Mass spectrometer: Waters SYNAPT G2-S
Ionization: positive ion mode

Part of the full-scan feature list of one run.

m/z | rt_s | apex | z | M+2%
584.342 | 765 | 1.7e3 | 3 | -
654.649 | 765 | 1.7e3 | - | -
644.334 | 765 | 1.6e3 | - | -
576.644 | 765 | 1.5e3 | 3 | -
279.094 | 765 | 1.5e3 | - | -
629.324 | 765 | 1.5e3 | 3 | -
639.974 | 765 | 1.3e3 | 3 | -
613.693 | 765 | 1.3e3 | - | -
599.020 | 765 | 1.3e3 | 3 | -
605.993 | 765 | 1.1e3 | 3 | -
645.298 | 765 | 1.0e3 | 3 | -
815.985 | 765 | 1.0e3 | - | -
664.671 | 765 | 8.7e2 | - | -
355.283 | 765 | 7.5e2 | - | -
592.043 | 765 | 7.2e2 | - | -
112.896 | 765 | 6.6e2 | - | -
585.995 | 770 | 3.2e3 | 3 | -
580.670 | 770 | 2.8e3 | 3 | -
610.622 | 770 | 2.5e3 | 3 | -
579.016 | 770 | 2.4e3 | 3 | -
614.649 | 770 | 2.4e3 | 3 | -
564.341 | 770 | 2.2e3 | 3 | -
591.321 | 770 | 1.8e3 | 3 | -
625.298 | 770 | 1.7e3 | 3 | -
599.973 | 770 | 1.7e3 | 3 | -
569.667 | 770 | 1.5e3 | 3 | -
600.306 | 770 | 1.5e3 | 3 | -
593.693 | 770 | 1.5e3 | 3 | -
554.993 | 770 | 1.2e3 | 3 | -
837.496 | 770 | 1.0e3 | - | -
630.626 | 770 | 9.9e2 | - | -
137.108 | 770 | 9.6e2 | - | -
581.609 | 770 | 9.3e2 | 3 | -
823.975 | 770 | 9.0e2 | - | -
548.351 | 770 | 8.8e2 | - | -
819.945 | 770 | 7.9e2 | - | -
421.232 | 770 | 5.0e2 | - | -
571.319 | 773 | 3.6e3 | 3 | -
590.623 | 773 | 3.5e3 | 3 | -
541.968 | 773 | 2.8e3 | 3 | -
565.995 | 773 | 2.7e3 | 3 | -
585.298 | 773 | 2.6e3 | 3 | -
536.645 | 773 | 2.5e3 | 3 | -
581.273 | 773 | 2.4e3 | - | -
549.668 | 773 | 1.8e3 | 3 | -
595.948 | 773 | 1.8e3 | 3 | -
844.441 | 773 | 1.5e3 | 2 | -
801.455 | 773 | 1.5e3 | 2 | -
561.971 | 773 | 1.5e3 | 3 | -
174.128 | 773 | 1.2e3 | - | -
547.294 | 773 | 1.0e3 | - | -
540.316 | 773 | 8.1e2 | 3 | -
520.652 | 773 | 7.7e2 | - | -
377.121 | 773 | 7.6e2 | - | -
547.962 | 773 | 7.2e2 | - | -
366.139 | 773 | 6.9e2 | - | -
382.316 | 773 | 6.9e2 | - | -
301.141 | 773 | 6.6e2 | - | -
827.935 | 773 | 6.5e2 | - | -
176.119 | 773 | 5.7e2 | - | -
575.949 | 777 | 3.2e3 | 3 | -
808.403 | 777 | 3.1e3 | 2 | -
822.426 | 777 | 2.4e3 | 2 | -
527.294 | 777 | 2.3e3 | 3 | -
570.624 | 777 | 2.2e3 | 3 | -
749.445 | 777 | 2.1e3 | 2 | -
757.433 | 777 | 2.1e3 | 2 | -
534.992 | 777 | 1.7e3 | 3 | -
375.214 | 777 | 1.7e3 | - | -
800.914 | 777 | 1.6e3 | 2 | -
838.402 | 777 | 1.6e3 | 2 | -
793.470 | 777 | 1.6e3 | 2 | -
815.482 | 777 | 1.5e3 | - | -
566.599 | 777 | 1.3e3 | - | -
779.445 | 777 | 1.3e3 | 2 | -
841.961 | 777 | 1.1e3 | - | -
724.954 | 777 | 1.0e3 | 2 | -
787.437 | 777 | 9.5e2 | - | -
551.923 | 777 | 9.0e2 | - | -
567.265 | 777 | 7.0e2 | - | -
808.400 | 781 | 3.8e3 | 2 | -
800.414 | 781 | 2.9e3 | 2 | -
830.412 | 781 | 2.9e3 | 2 | -
735.419 | 781 | 2.6e3 | 2 | -
521.969 | 781 | 2.4e3 | 3 | -
561.273 | 781 | 2.2e3 | 3 | -
794.377 | 781 | 2.1e3 | 2 | -
555.948 | 781 | 2.0e3 | 3 | -
816.388 | 781 | 1.6e3 | 2 | -
507.295 | 781 | 1.6e3 | - | -
771.459 | 781 | 1.5e3 | 2 | -
541.273 | 781 | 1.4e3 | 3 | -
512.619 | 781 | 1.4e3 | 3 | -
702.942 | 781 | 1.4e3 | 2 | -
746.966 | 781 | 1.2e3 | 2 | -
546.597 | 781 | 1.1e3 | 3 | -
532.619 | 781 | 8.0e2 | 3 | -
776.424 | 781 | 7.4e2 | - | -
333.095 | 781 | 6.9e2 | - | -
402.358 | 781 | 6.5e2 | - | -
229.069 | 781 | 6.4e2 | - | -
778.402 | 785 | 3.5e3 | 2 | -
705.419 | 785 | 2.7e3 | 2 | -
727.432 | 785 | 2.6e3 | 2 | -
691.393 | 785 | 2.3e3 | 2 | -
713.406 | 785 | 2.1e3 | 2 | -
772.360 | 785 | 2.0e3 | 2 | -
706.324 | 785 | 1.6e3 | - | -
526.598 | 785 | 1.3e3 | 3 | -
721.396 | 785 | 1.1e3 | - | -
797.936 | 785 | 9.2e2 | 2 | -
289.125 | 785 | 5.7e2 | - | -
690.349 | 790 | 3.3e3 | 1 | -
639.381 | 790 | 3.1e3 | 2 | -
676.324 | 790 | 3.1e3 | 2 | -
102.128 | 790 | 3.1e3 | - | -
483.178 | 790 | 2.9e3 | - | -
683.406 | 790 | 2.9e3 | 2 | -
661.393 | 790 | 2.7e3 | 2 | -
669.380 | 790 | 2.6e3 | 2 | -
617.367 | 790 | 2.5e3 | 2 | -
668.337 | 790 | 2.4e3 | 2 | -
646.324 | 790 | 2.3e3 | - | -
647.367 | 790 | 2.2e3 | 2 | -
750.349 | 790 | 1.9e3 | 2 | -
728.335 | 790 | 1.7e3 | 2 | -
216.923 | 790 | 1.7e3 | - | -
658.916 | 790 | 1.2e3 | 2 | -
680.926 | 790 | 1.2e3 | 2 | -
368.871 | 790 | 1.2e3 | - | -
753.906 | 790 | 1.1e3 | - | -
531.921 | 790 | 9.9e2 | - | -
636.904 | 790 | 9.8e2 | - | -
452.832 | 790 | 7.3e2 | - | -
250.868 | 790 | 6.6e2 | - | -
373.220 | 790 | 5.9e2 | - | -
103.956 | 793 | 3.7e3 | - | -
144.983 | 793 | 2.2e3 | - | -
232.897 | 793 | 2.0e3 | - | -
654.308 | 793 | 1.9e3 | 2 | -
595.355 | 793 | 1.8e3 | 2 | -
105.955 | 793 | 1.6e3 | - | -
573.341 | 793 | 1.6e3 | - | -
632.295 | 793 | 1.5e3 | - | -
624.310 | 793 | 1.5e3 | 2 | -
274.873 | 793 | 1.4e3 | - | -
436.858 | 793 | 1.3e3 | - | -
248.871 | 793 | 1.2e3 | - | -
603.342 | 793 | 1.2e3 | - | -
146.981 | 793 | 1.2e3 | - | -
352.897 | 793 | 1.1e3 | - | -
845.367 | 793 | 1.1e3 | - | -
761.568 | 793 | 1.0e3 | - | -
485.291 | 793 | 9.8e2 | - | -
787.580 | 793 | 9.1e2 | - | -
559.314 | 793 | 8.2e2 | - | -
234.895 | 793 | 7.8e2 | - | -
163.098 | 793 | 7.0e2 | - | -
615.391 | 793 | 6.9e2 | - | -
123.941 | 793 | 6.8e2 | - | -
259.916 | 793 | 6.0e2 | - | -
194.119 | 798 | 2.7e3 | - | -
371.162 | 798 | 1.8e3 | - | -
213.111 | 798 | 1.5e3 | - | -
148.088 | 798 | 1.4e3 | - | -
158.097 | 798 | 1.3e3 | - | -
785.370 | 798 | 1.2e3 | - | -
136.113 | 798 | 1.1e3 | - | -
529.316 | 798 | 9.0e2 | - | -
290.075 | 798 | 8.8e2 | - | -
144.081 | 798 | 8.5e2 | - | -
558.274 | 798 | 8.1e2 | - | -
414.269 | 798 | 4.2e2 | - | -
117.960 | 805 | 3.7e3 | - | -
137.965 | 805 | 3.2e3 | - | -
135.927 | 805 | 3.0e3 | - | -
182.962 | 805 | 2.8e3 | - | -
138.973 | 805 | 2.0e3 | - | -
112.967 | 805 | 1.9e3 | - | -
160.950 | 805 | 1.7e3 | - | -
141.936 | 805 | 1.5e3 | - | -
133.064 | 805 | 1.3e3 | - | -
101.965 | 805 | 1.1e3 | - | -
133.976 | 805 | 9.5e2 | - | -
195.931 | 805 | 5.7e2 | - | -
184.886 | 810 | 3.7e3 | - | -
133.930 | 810 | 3.7e3 | - | -
156.891 | 810 | 3.0e3 | - | -
197.916 | 810 | 1.8e3 | - | -
241.884 | 810 | 1.8e3 | - | -
108.962 | 810 | 1.7e3 | - | -
225.912 | 810 | 9.5e2 | - | -
177.957 | 810 | 5.3e2 | - | -
213.889 | 813 | 1.3e3 | - | -
127.980 | 813 | 4.0e2 | - | -
258.863 | 813 | 2.4e2 | - | -
141.959 | 818 | 3.8e3 | - | -
230.890 | 818 | 1.4e3 | - | -
116.974 | 818 | 1.1e3 | - | -
115.980 | 818 | 5.0e2 | - | -
244.916 | 818 | 3.6e2 | - | -
260.889 | 818 | 3.3e2 | - | -
112.980 | 818 | 3.2e2 | - | -
110.977 | 818 | 2.3e2 | - | -
160.965 | 821 | 6.1e2 | - | -
138.962 | 821 | 5.6e2 | - | -
102.014 | 821 | 5.3e2 | - | -
139.964 | 821 | 3.5e2 | - | -
235.872 | 821 | 2.6e2 | - | -
111.969 | 826 | 1.2e3 | - | -
135.993 | 826 | 7.8e2 | - | -
219.899 | 826 | 7.8e2 | - | -
168.919 | 826 | 5.4e2 | - | -
192.921 | 826 | 5.2e2 | - | -
192.939 | 826 | 4.7e2 | - | -
229.144 | 826 | 4.5e2 | - | -
325.872 | 826 | 3.6e2 | - | -
220.925 | 826 | 3.1e2 | - | -
202.895 | 826 | 2.8e2 | - | -
308.873 | 826 | 2.7e2 | - | -
181.073 | 826 | 2.2e2 | - | -
146.952 | 826 | 2.1e2 | - | -
158.962 | 830 | 2.8e3 | - | -
142.967 | 830 | 2.4e3 | - | -
172.978 | 830 | 1.4e3 | - | -
124.957 | 830 | 9.6e2 | - | -
217.860 | 830 | 5.7e2 | - | -
100.933 | 830 | 4.2e2 | - | -
295.839 | 830 | 4.1e2 | - | -
226.394 | 830 | 4.0e2 | - | -
128.972 | 830 | 3.8e2 | - | -
396.787 | 830 | 3.6e2 | - | -
293.854 | 830 | 3.3e2 | - | -
358.844 | 830 | 3.2e2 | - | -
168.926 | 830 | 3.2e2 | - | -
278.844 | 830 | 3.0e2 | - | -
162.938 | 830 | 2.8e2 | - | -
223.959 | 830 | 2.0e2 | - | -
262.858 | 833 | 1.5e3 | - | -
131.951 | 833 | 1.5e3 | - | -
275.889 | 833 | 1.4e3 | - | -
201.957 | 833 | 9.4e2 | - | -
276.885 | 833 | 8.6e2 | 1 | -
116.952 | 833 | 8.5e2 | - | -
287.915 | 833 | 7.8e2 | - | -
348.887 | 833 | 5.5e2 | - | -
136.463 | 833 | 5.2e2 | - | -
172.863 | 833 | 5.1e2 | - | -
185.892 | 833 | 5.1e2 | - | -
113.941 | 833 | 4.2e2 | - | -
453.784 | 833 | 4.2e2 | - | -
425.786 | 833 | 3.8e2 | - | -
312.838 | 833 | 3.5e2 | - | -
149.959 | 833 | 3.5e2 | - | -
216.934 | 833 | 3.1e2 | - | -
263.882 | 833 | 2.7e2 | - | -
205.416 | 833 | 2.7e2 | - | -
129.983 | 833 | 2.5e2 | - | -
367.895 | 833 | 1.9e2 | - | -
196.913 | 838 | 1.3e3 | - | -
411.756 | 838 | 1.1e3 | 1 | -
258.886 | 838 | 7.5e2 | - | -
392.815 | 838 | 6.8e2 | - | -
228.892 | 838 | 4.4e2 | - | -
187.407 | 838 | 4.0e2 | - | -
206.948 | 838 | 3.8e2 | - | -
185.941 | 838 | 3.8e2 | - | -
193.934 | 838 | 3.6e2 | - | -
284.851 | 838 | 3.6e2 | - | -
124.977 | 838 | 3.1e2 | - | -
151.945 | 838 | 2.8e2 | - | -
250.839 | 838 | 2.6e2 | - | -
211.934 | 838 | 2.6e2 | - | -
225.890 | 838 | 2.5e2 | - | -
174.878 | 838 | 2.3e2 | - | -
336.864 | 838 | 1.5e2 | - | -
191.933 | 841 | 1.3e3 | - | -
188.939 | 841 | 1.2e3 | - | -
173.932 | 841 | 5.9e2 | - | -
389.818 | 841 | 5.0e2 | - | -
240.392 | 841 | 4.5e2 | - | -
196.411 | 841 | 4.3e2 | - | -
110.962 | 841 | 3.7e2 | - | -
248.906 | 841 | 3.1e2 | - | -
248.360 | 841 | 3.0e2 | - | -
138.959 | 841 | 2.6e2 | - | -
460.802 | 841 | 2.0e2 | - | -
101.988 | 841 | 1.9e2 | - | -
242.380 | 841 | 1.4e2 | - | -
234.863 | 846 | 1.1e3 | - | -
185.928 | 846 | 6.8e2 | - | -
263.905 | 846 | 6.5e2 | - | -
248.894 | 846 | 2.4e2 | - | -
289.913 | 846 | 2.4e2 | - | -
407.824 | 846 | 2.1e2 | - | -
399.800 | 846 | 2.1e2 | - | -
180.920 | 846 | 1.9e2 | - | -
394.851 | 846 | 1.9e2 | - | -
263.870 | 849 | 5.2e2 | - | -
311.837 | 849 | 3.9e2 | - | -
325.058 | 849 | 3.2e2 | - | -
169.916 | 849 | 2.2e2 | - | -
190.954 | 849 | 2.0e2 | - | -
273.894 | 854 | 3.7e2 | - | -
259.894 | 854 | 1.9e2 | - | -
251.912 | 854 | 1.8e2 | - | -
255.882 | 857 | 3.6e2 | - | -
408.853 | 857 | 3.1e2 | - | -
255.946 | 857 | 2.3e2 | - | -
446.805 | 857 | 2.0e2 | - | -
173.983 | 861 | 4.6e2 | - | -
412.799 | 861 | 1.8e2 | - | -
331.844 | 861 | 1.5e2 | - | -
409.759 | 861 | 1.2e2 | - | -
251.902 | 865 | 8.3e2 | - | -
369.830 | 865 | 3.3e2 | - | -
292.859 | 865 | 2.9e2 | - | -
142.931 | 865 | 2.4e2 | - | -
305.861 | 865 | 2.0e2 | - | -
153.920 | 865 | 1.9e2 | - | -
118.921 | 865 | 1.7e2 | - | -
136.922 | 869 | 1.9e2 | - | -
461.738 | 869 | 1.5e2 | - | -
169.933 | 873 | 4.1e2 | - | -
267.877 | 873 | 3.8e2 | - | -
252.897 | 873 | 3.5e2 | - | -
190.951 | 873 | 2.2e2 | - | -
358.844 | 873 | 1.9e2 | - | -
289.910 | 873 | 1.8e2 | - | -
